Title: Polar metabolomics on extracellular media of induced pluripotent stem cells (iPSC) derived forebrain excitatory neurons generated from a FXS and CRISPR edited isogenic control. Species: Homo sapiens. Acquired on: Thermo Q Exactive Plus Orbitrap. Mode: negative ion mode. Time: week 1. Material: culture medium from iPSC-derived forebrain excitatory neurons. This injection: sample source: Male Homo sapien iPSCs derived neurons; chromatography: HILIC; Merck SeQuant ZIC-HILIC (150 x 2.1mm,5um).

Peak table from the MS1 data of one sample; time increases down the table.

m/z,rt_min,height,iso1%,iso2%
125.899,12.46,3.8e4,-,-
117.055,12.46,3.2e4,-,-
170.942,12.51,2.9e5,-,-
88.969,12.53,4.2e4,-,-
151.075,12.55,4.3e4,-,-
117.020,12.58,1.3e5,-,-
241.084,12.58,7.7e4,-,-
104.024,12.58,6.7e4,-,-
217.073,12.58,5.9e4,-,-
100.003,12.58,5.3e4,-,-
165.041,12.58,5.2e4,-,-
187.073,12.58,4.7e4,-,-
172.070,12.58,4.2e4,-,-
119.035,12.58,3.9e4,-,-
258.100,12.58,3.6e4,-,-
215.057,12.58,3.6e4,-,-
254.105,12.58,3.5e4,-,-
126.030,12.58,3.5e4,-,-
115.014,12.58,3.3e4,-,-
119.043,12.58,3.2e4,-,-
231.088,12.58,3.3e4,-,-
203.057,12.60,7.1e4,-,-
215.093,12.60,5.4e4,-,-
117.045,12.60,3.9e4,-,-
189.041,12.60,3.8e4,-,-
158.054,12.60,3.8e4,-,-
271.095,12.60,3.3e4,-,-
122.071,12.60,3.3e4,-,-
170.046,12.63,5.8e4,-,-
151.039,12.63,4.2e4,-,-
139.006,12.63,3.9e4,-,-
156.894,12.63,3.6e4,-,-
218.104,12.63,3.5e4,-,-
237.089,12.65,8.8e4,-,-
218.068,12.65,5.3e4,-,-
149.054,12.65,4.0e4,-,-
123.030,12.65,3.3e4,-,-
236.105,12.65,3.2e4,-,-
395.251,12.68,4.9e4,12,-
125.899,12.68,4.3e4,-,-
196.903,12.68,3.6e4,-,-
170.081,12.68,3.4e4,-,-
170.996,12.70,1.6e5,-,-
319.064,12.70,9.9e4,-,-
160.892,12.70,4.4e4,-,-
230.076,12.70,1.3e5,-,-
235.121,12.72,1.9e5,-,-
146.965,12.72,1.4e5,-,-
265.057,12.72,9.1e4,-,-
151.117,12.72,8.7e4,-,-
243.081,12.72,7.6e4,-,-
146.094,12.72,5.9e4,-,-
238.128,12.72,5.5e4,-,-
283.074,12.72,3.2e4,-,-
87.044,12.75,2.7e5,-,-
185.090,12.75,1.3e5,-,-
203.088,12.75,1.3e5,-,-
219.066,12.75,9.8e4,-,-
331.184,12.75,4.8e4,19,12
294.179,12.75,4.6e4,-,-
71.012,12.75,3.8e4,-,-
287.039,12.75,3.2e4,-,-
152.001,12.77,6.1e4,-,-
291.055,12.77,5.1e4,-,-
77.968,12.77,4.0e4,-,-
218.068,12.77,3.9e4,-,-
145.091,12.77,3.8e4,-,-
211.097,12.77,3.8e4,-,-
128.932,12.80,2.3e5,-,-
100.932,12.80,6.1e4,-,-
115.920,12.80,5.5e4,-,-
107.037,12.80,5.2e4,-,-
230.068,12.80,4.4e4,-,-
125.899,12.80,4.2e4,-,-
117.045,12.80,3.7e4,-,-
115.029,12.80,3.6e4,-,-
221.154,12.82,7.6e4,-,-
94.040,12.82,4.6e4,-,-
174.041,12.82,3.3e4,-,-
94.003,12.84,1.2e5,-,-
117.020,12.84,1.1e5,-,-
215.093,12.84,5.9e4,-,-
118.003,12.84,5.1e4,-,-
259.059,12.84,4.9e4,-,-
126.030,12.84,4.2e4,-,-
123.030,12.84,3.7e4,-,-
170.046,12.87,5.8e4,-,-
177.041,12.87,5.6e4,-,-
141.066,12.87,4.3e4,-,-
153.066,12.87,4.2e4,-,-
189.041,12.87,4.0e4,-,-
146.046,12.87,3.7e4,-,-
167.107,12.87,3.7e4,-,-
140.965,12.87,3.7e4,-,-
108.032,12.87,3.3e4,-,-
164.057,12.87,3.3e4,-,-
207.088,12.87,3.2e4,-,-
192.077,12.87,3.2e4,-,-
159.893,12.89,4.4e4,-,-
220.084,12.89,4.2e4,-,-
119.035,12.89,3.9e4,-,-
229.073,12.89,3.7e4,-,-
227.104,12.89,3.5e4,-,-
249.089,12.89,3.4e4,-,-
78.958,12.94,1.7e5,-,-
180.077,12.96,3.6e4,-,-
84.019,12.99,4.3e4,-,-
176.941,12.99,3.9e4,-,-
219.088,12.99,3.3e4,-,-
97.003,12.99,3.3e4,-,-
74.992,13.01,1.7e5,-,-
148.961,13.01,4.8e4,-,-
91.039,13.01,4.1e4,-,-
222.915,13.01,3.5e4,-,-
76.990,13.04,3.3e4,-,-
188.954,13.04,3.2e4,-,-
117.019,13.06,7.0e4,-,-
132.039,13.06,4.3e4,-,-
125.899,13.06,4.3e4,-,-
182.046,13.06,4.2e4,-,-
147.055,13.06,3.8e4,-,-
158.054,13.06,3.2e4,-,-
212.057,13.08,4.5e4,-,-
143.035,13.08,4.2e4,-,-
217.073,13.08,3.9e4,-,-
151.039,13.11,3.9e4,-,-
154.946,13.13,1.2e5,-,-
107.933,13.16,6.2e4,-,-
341.192,13.16,4.1e4,-,-
125.899,13.18,4.6e4,-,-
173.957,13.18,3.7e4,-,-
87.044,13.20,2.5e5,-,-
78.958,13.20,1.6e5,-,-
235.079,13.20,1.2e5,-,-
117.019,13.20,1.0e5,-,-
200.173,13.20,3.7e4,-,-
72.008,13.20,3.7e4,-,-
121.028,13.23,2.2e5,-,-
263.125,13.23,1.2e5,11,-
293.063,13.23,8.1e4,-,-
213.084,13.23,8.1e4,-,-
191.019,13.23,3.9e4,-,-
384.193,13.23,3.7e4,-,-
369.198,13.25,2.8e5,-,-
258.082,13.25,1.9e5,-,-
156.077,13.25,1.3e5,-,-
123.901,13.25,1.2e5,-,-
155.065,13.25,4.6e4,-,-
103.039,13.25,4.2e4,-,-
156.066,13.25,3.8e4,-,-
213.186,13.25,3.3e4,-,-
391.180,13.26,4.7e4,-,-
179.124,13.28,1.3e5,-,-
229.062,13.28,8.4e4,-,-
347.216,13.28,3.8e4,30,-
239.040,13.28,3.4e4,-,-
174.101,13.30,7.1e4,-,-
301.051,13.30,5.9e4,-,-
76.990,13.30,3.3e4,-,-
185.082,13.33,1.4e5,-,-
117.019,13.33,1.3e5,-,-
225.089,13.33,1.3e5,-,-
213.089,13.33,1.2e5,-,-
237.089,13.33,9.3e4,-,-
142.040,13.33,8.9e4,-,-
230.104,13.33,8.6e4,-,-
226.073,13.33,8.3e4,-,-
185.046,13.33,7.7e4,-,-
215.093,13.33,7.5e4,-,-
253.077,13.33,6.7e4,-,-
240.089,13.33,6.7e4,-,-
253.084,13.33,5.7e4,-,-
244.084,13.33,5.6e4,-,-
197.083,13.33,5.4e4,-,-
147.055,13.33,5.4e4,-,-
207.088,13.33,5.3e4,-,-
174.041,13.33,4.8e4,-,-
220.084,13.33,4.7e4,-,-
218.104,13.33,4.7e4,-,-
251.105,13.33,4.6e4,-,-
219.088,13.33,4.5e4,-,-
269.055,13.33,4.4e4,-,-
201.089,13.33,4.3e4,-,-
126.019,13.33,4.2e4,-,-
234.099,13.33,4.0e4,-,-
296.127,13.33,3.8e4,-,-
155.045,13.33,3.7e4,-,-
119.035,13.33,3.7e4,-,-
189.089,13.33,3.7e4,-,-
117.055,13.33,3.4e4,-,-
168.041,13.33,3.4e4,-,-
222.078,13.33,3.3e4,-,-
163.050,13.33,3.3e4,-,-
195.067,13.33,3.3e4,-,-
227.105,13.33,3.3e4,-,-
193.035,13.35,1.0e5,-,-
170.046,13.35,5.0e4,-,-
117.045,13.35,4.9e4,-,-
123.030,13.35,4.5e4,-,-
172.070,13.35,4.3e4,-,-
370.202,13.35,4.3e4,-,-
231.088,13.35,4.0e4,-,-
160.070,13.35,3.9e4,-,-
226.109,13.35,3.3e4,-,-
163.039,13.35,3.3e4,-,-
195.086,13.37,3.0e5,-,-
178.059,13.37,1.5e5,-,-
117.020,13.40,1.3e5,-,-
140.045,13.40,9.8e4,-,-
229.084,13.40,6.9e4,-,-
188.093,13.40,5.8e4,-,-
97.003,13.40,5.3e4,-,-
144.019,13.40,5.3e4,-,-
220.084,13.40,5.3e4,-,-
126.030,13.40,4.9e4,-,-
135.038,13.40,4.5e4,-,-
146.046,13.40,4.4e4,-,-
173.957,13.40,4.3e4,-,-
110.071,13.40,3.9e4,-,-
187.081,13.40,3.8e4,-,-
227.068,13.40,3.8e4,-,-
271.095,13.40,3.4e4,-,-
131.043,13.40,3.4e4,-,-
227.093,13.40,3.3e4,-,-
254.105,13.40,3.2e4,-,-
114.935,13.42,4.7e4,-,-
93.044,13.42,4.2e4,-,-
105.935,13.45,1.1e5,-,-
125.899,13.45,3.5e4,-,-
119.043,13.45,3.5e4,-,-
136.014,13.45,3.3e4,-,-
200.173,13.49,4.0e4,-,-
160.892,13.52,4.7e4,-,-
125.899,13.54,4.3e4,-,-
77.968,13.54,3.2e4,-,-
117.020,13.59,8.5e4,-,-
76.003,13.59,5.0e4,-,-
123.030,13.59,4.5e4,-,-
115.014,13.59,4.1e4,-,-
122.975,13.59,3.4e4,-,-
107.036,13.66,4.4e4,-,-
87.044,13.71,2.9e5,-,-
165.074,13.71,4.7e4,-,-
158.054,13.71,3.7e4,-,-
74.023,13.73,2.1e5,-,-
165.018,13.73,3.8e4,-,-
84.019,13.73,3.3e4,-,-
168.102,13.73,3.3e4,-,-
224.916,13.73,3.2e4,-,-
112.936,13.76,4.9e4,-,-
144.066,13.78,4.0e4,-,-
110.071,13.78,3.7e4,-,-
90.026,13.78,3.7e4,-,-
119.035,13.78,3.6e4,-,-
115.014,13.78,3.4e4,-,-
71.012,13.78,3.2e4,-,-
131.043,13.81,3.8e4,-,-
152.926,13.81,3.6e4,-,-
117.055,13.81,3.5e4,-,-
156.894,13.81,3.4e4,-,-
258.100,13.81,3.3e4,-,-
93.000,13.83,3.7e4,-,-
75.993,13.88,3.4e4,-,-
74.992,13.90,1.9e5,-,-
164.082,13.90,7.6e4,-,-
197.083,13.90,4.6e4,-,-
76.990,13.90,4.0e4,-,-
172.062,13.93,2.7e5,-,-
98.023,13.93,2.7e5,-,-
144.056,13.93,2.2e5,-,-
177.077,13.93,2.2e5,-,-
116.024,13.93,2.0e5,-,-
173.082,13.93,1.9e5,-,-
117.020,13.93,1.8e5,-,-
164.046,13.93,1.8e5,-,-
94.003,13.93,1.6e5,-,-
210.078,13.93,1.5e5,-,-
134.071,13.93,1.3e5,-,-
160.062,13.93,1.2e5,-,-
151.061,13.93,1.1e5,-,-
200.094,13.93,1.1e5,-,-
183.067,13.93,1.0e5,-,-
135.067,13.93,1.0e5,-,-
212.094,13.93,1.0e5,-,-
104.024,13.93,9.5e4,-,-
158.071,13.93,9.3e4,-,-
169.051,13.93,9.2e4,-,-
162.078,13.93,9.1e4,-,-
199.073,13.93,8.9e4,-,-
191.093,13.93,8.7e4,-,-
107.037,13.93,8.3e4,-,-
89.013,13.93,8.1e4,-,-
226.073,13.93,8.1e4,-,-
165.077,13.93,8.0e4,-,-
98.035,13.93,7.5e4,-,-
243.100,13.93,7.3e4,-,-
123.030,13.93,7.1e4,-,-
242.105,13.93,7.1e4,-,-
76.003,13.93,6.9e4,-,-
153.030,13.93,6.7e4,-,-
79.029,13.93,6.6e4,-,-
182.046,13.93,6.6e4,-,-
239.105,13.93,6.2e4,-,-
217.073,13.93,6.2e4,-,-
170.046,13.93,6.1e4,-,-
230.068,13.93,5.8e4,-,-
119.035,13.93,5.7e4,-,-
168.041,13.93,5.6e4,-,-
108.032,13.93,5.5e4,-,-
192.077,13.93,5.2e4,-,-
218.068,13.93,5.2e4,-,-
172.070,13.93,5.1e4,-,-
100.003,13.93,4.8e4,-,-
117.045,13.93,4.7e4,-,-
141.030,13.93,4.7e4,-,-
141.020,13.93,4.6e4,-,-
180.041,13.93,4.6e4,-,-
229.073,13.93,4.5e4,-,-
146.046,13.93,4.5e4,-,-
126.030,13.93,4.4e4,-,-
115.014,13.93,4.4e4,-,-
269.116,13.93,4.4e4,-,-
144.019,13.93,4.2e4,-,-
218.104,13.93,4.1e4,-,-
186.067,13.93,3.9e4,-,-
213.186,13.93,3.8e4,-,-
174.041,13.93,3.8e4,-,-
164.065,13.93,3.7e4,-,-
121.003,13.93,3.5e4,-,-
216.052,13.93,3.5e4,-,-
149.082,13.93,3.5e4,-,-
72.008,13.93,3.5e4,-,-
215.068,13.93,3.5e4,-,-
164.057,13.93,3.4e4,-,-
188.082,13.93,3.4e4,-,-
176.065,13.93,3.4e4,-,-
227.105,13.93,3.3e4,-,-
222.078,13.93,3.3e4,-,-
187.098,13.93,3.3e4,-,-
96.044,13.93,3.3e4,-,-
271.095,13.93,3.2e4,-,-
178.073,13.93,3.2e4,-,-
139.061,13.93,3.2e4,-,-
167.045,13.93,3.2e4,-,-
246.100,13.93,4.0e4,-,-
117.927,14.03,3.1e5,-,-
117.019,14.05,7.0e4,-,-
134.071,14.12,7.5e4,-,-
141.066,14.12,4.2e4,-,-
182.056,14.12,3.5e4,-,-
174.041,14.12,3.4e4,-,-
141.030,14.12,3.4e4,-,-
119.043,14.12,3.3e4,-,-
92.032,14.12,3.3e4,-,-
117.020,14.15,1.1e5,-,-
192.919,14.15,3.8e4,-,-
201.089,14.15,3.7e4,-,-
220.084,14.17,3.8e4,-,-
164.065,14.17,3.5e4,-,-
234.100,14.17,3.3e4,-,-
168.041,14.17,3.2e4,-,-
136.949,14.19,4.1e4,-,-
122.966,14.22,4.8e4,-,-
87.044,14.27,2.7e5,-,-
117.020,14.27,1.0e5,-,-
256.084,14.27,3.4e4,-,-
158.943,14.29,4.1e4,-,-
103.039,14.32,3.9e4,-,-
151.039,14.34,3.3e4,-,-
176.941,14.36,4.8e4,-,-
134.071,14.39,9.7e4,-,-
172.070,14.39,4.0e4,-,-
119.035,14.39,3.9e4,-,-
217.084,14.39,3.2e4,-,-
178.073,14.39,3.2e4,-,-
87.044,14.41,2.6e5,-,-
211.097,14.41,3.4e4,-,-
97.003,14.46,4.0e4,-,-
117.019,14.48,1.1e5,-,-
84.019,14.48,4.8e4,-,-
163.039,14.48,3.8e4,-,-
72.008,14.48,3.4e4,-,-
139.014,14.48,3.3e4,-,-
215.057,14.51,3.3e4,-,-
104.024,14.53,6.3e4,-,-
117.055,14.53,3.4e4,-,-
76.003,14.53,3.4e4,-,-
144.066,14.56,3.9e4,-,-
117.020,14.61,1.4e5,-,-
115.050,14.61,4.4e4,-,-
180.041,14.61,3.5e4,-,-
91.039,14.61,3.5e4,-,-
221.068,14.61,3.3e4,-,-
79.029,14.63,5.9e4,-,-
164.065,14.63,4.5e4,-,-
199.133,14.63,3.8e4,-,-
249.089,14.63,3.6e4,-,-
74.992,14.68,2.0e5,-,-
267.100,14.68,5.2e4,-,-
126.019,14.68,4.6e4,-,-
